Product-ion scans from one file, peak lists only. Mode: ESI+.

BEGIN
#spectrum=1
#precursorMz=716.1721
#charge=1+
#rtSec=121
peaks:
166.0502(85)
190.0498(31)
194.0459(34)
222.0399(34)
261.0507(86)
308.0543(68)
312.0503(72)
314.0659(111)
316.0815(216)
324.0511(32)
326.0649(160)
330.0957(35)
341.0772(83)
342.0607(70)
343.0912(49)
352.0457(160)
369.0722(138)
536.1277(45)
546.1139(66)
564.1248(999)
688.1780(63)
716.1732(387)
END

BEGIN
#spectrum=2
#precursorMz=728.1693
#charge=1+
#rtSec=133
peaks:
165.1451(38)
178.0506(74)
200.0318(100)
210.9990(48)
212.0079(52)
319.8799(44)
340.0805(320)
383.0842(53)
393.0702(97)
408.6814(46)
411.0834(39)
421.0636(120)
561.1091(48)
588.1226(325)
728.1704(999)
END

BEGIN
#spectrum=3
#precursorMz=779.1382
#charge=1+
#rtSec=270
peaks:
178.0500(999)
179.0535(34)
238.9999(40)
318.0971(92)
373.1028(135)
444.0377(186)
472.0326(50)
584.0842(21)
639.0911(81)
779.1393(24)
END

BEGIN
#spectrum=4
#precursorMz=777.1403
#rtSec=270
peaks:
178.0499(999)
237.0020(37)
318.0971(88)
373.1028(150)
442.0393(187)
470.0343(56)
582.0864(21)
610.0818(21)
637.0924(82)
777.1412(21)
END

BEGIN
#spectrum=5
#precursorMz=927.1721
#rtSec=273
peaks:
139.0391(39)
168.0656(39)
178.0500(999)
180.0652(26)
206.0446(61)
223.0714(39)
224.0546(32)
237.0018(113)
263.0661(60)
295.0582(54)
328.0807(274)
329.0895(87)
330.0927(26)
442.0394(513)
468.1289(762)
470.0339(125)
499.9826(26)
592.0704(69)
637.0888(83)
787.1228(130)
917.7579(29)
927.1655(81)
END

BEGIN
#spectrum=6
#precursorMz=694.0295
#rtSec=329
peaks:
85.0398(25)
138.0554(195)
158.0840(80)
166.0500(999)
169.0525(33)
207.9759(95)
233.9902(38)
237.0022(324)
246.9867(146)
247.9706(72)
264.9974(30)
274.9812(33)
292.0080(413)
360.0263(31)
438.9453(24)
483.9643(25)
500.9934(52)
511.9615(43)
END

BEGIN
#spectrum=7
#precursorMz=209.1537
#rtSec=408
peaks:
81.9631(75)
84.9598(26)
105.9631(49)
123.9738(999)
125.9530(45)
140.9724(74)
149.9530(45)
153.0911(39)
167.9635(433)
185.9742(251)
209.1538(442)
END

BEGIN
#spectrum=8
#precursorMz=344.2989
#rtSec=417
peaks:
105.9631(26)
121.9664(88)
126.9371(30)
153.9486(27)
154.9319(28)
172.9425(58)
174.8712(116)
190.8745(56)
216.8535(45)
234.8641(472)
236.8715(93)
240.2322(277)
241.2355(999)
252.8743(50)
254.8819(272)
257.8796(21)
279.8618(191)
280.8611(331)
297.8721(68)
298.8718(474)
303.8767(33)
321.8873(31)
END

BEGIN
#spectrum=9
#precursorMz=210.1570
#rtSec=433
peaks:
81.9631(43)
83.9599(10)
95.9599(8)
123.9647(15)
123.9738(75)
124.9691(409)
124.9772(54)
125.9528(16)
127.9497(11)
141.9752(146)
146.0303(45)
152.0785(9)
167.9634(32)
168.9575(136)
185.9741(16)
186.9686(98)
194.1257(47)
210.1572(999)
END

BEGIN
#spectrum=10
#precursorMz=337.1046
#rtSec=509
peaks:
103.9558(40)
105.9631(583)
107.9600(376)
121.9664(177)
123.9646(65)
148.9537(51)
149.9530(999)
151.9498(651)
167.9635(372)
169.9602(236)
190.9798(40)
192.9766(23)
272.8670(56)
290.8399(72)
290.8775(30)
295.8457(57)
313.8560(230)
337.1045(656)
END

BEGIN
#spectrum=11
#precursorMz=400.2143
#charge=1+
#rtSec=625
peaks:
103.9556(309)
121.9664(999)
144.9824(648)
162.9690(309)
162.9814(60)
175.9771(38)
176.9971(44)
180.9917(30)
191.0129(39)
205.0286(135)
219.0441(115)
233.0595(97)
247.0754(75)
259.1479(136)
261.0910(46)
275.1062(29)
300.1762(23)
END

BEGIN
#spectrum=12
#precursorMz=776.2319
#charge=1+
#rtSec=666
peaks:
91.0574(638)
149.0449(181)
167.0555(212)
223.0637(303)
225.0429(245)
239.0949(58)
268.9781(135)
281.0509(155)
283.0307(52)
285.0096(625)
297.0821(72)
299.0616(933)
303.0200(86)
341.0173(71)
342.9975(60)
344.9762(50)
355.0698(999)
359.0284(541)
371.1008(300)
373.0804(95)
429.0885(235)
445.1187(57)
END

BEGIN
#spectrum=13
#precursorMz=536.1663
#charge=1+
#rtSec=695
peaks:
91.0574(128)
149.0450(231)
167.0556(275)
221.0847(40)
223.0637(45)
225.0432(47)
239.0950(78)
281.0511(179)
283.0304(75)
299.0618(999)
344.9765(157)
359.0287(68)
415.0367(100)
503.1082(29)
END

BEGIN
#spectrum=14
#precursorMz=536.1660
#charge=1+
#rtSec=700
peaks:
91.0574(108)
149.0450(211)
167.0555(240)
221.0845(48)
223.0637(47)
225.0429(46)
239.0949(76)
281.0510(190)
283.0303(61)
299.0616(999)
344.9763(143)
359.0284(82)
415.0365(127)
503.1073(37)
END

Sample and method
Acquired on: Q Exactive
Preparation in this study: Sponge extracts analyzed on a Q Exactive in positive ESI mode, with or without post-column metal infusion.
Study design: Sponge extracts were analyzed by LC-MS in positive mode to look for halogenated metabolites. Samples were run without metal infusion and with post-column infusion of calcium, vanadium and magnesium or of iron, copper and zinc to detect metal adducts.
Run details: material: sponge extract; method: positive mode, Fe/Cu/Zn infusion
Project: 06102022 QE pos-mode
Keywords: sponge, metal, halogen
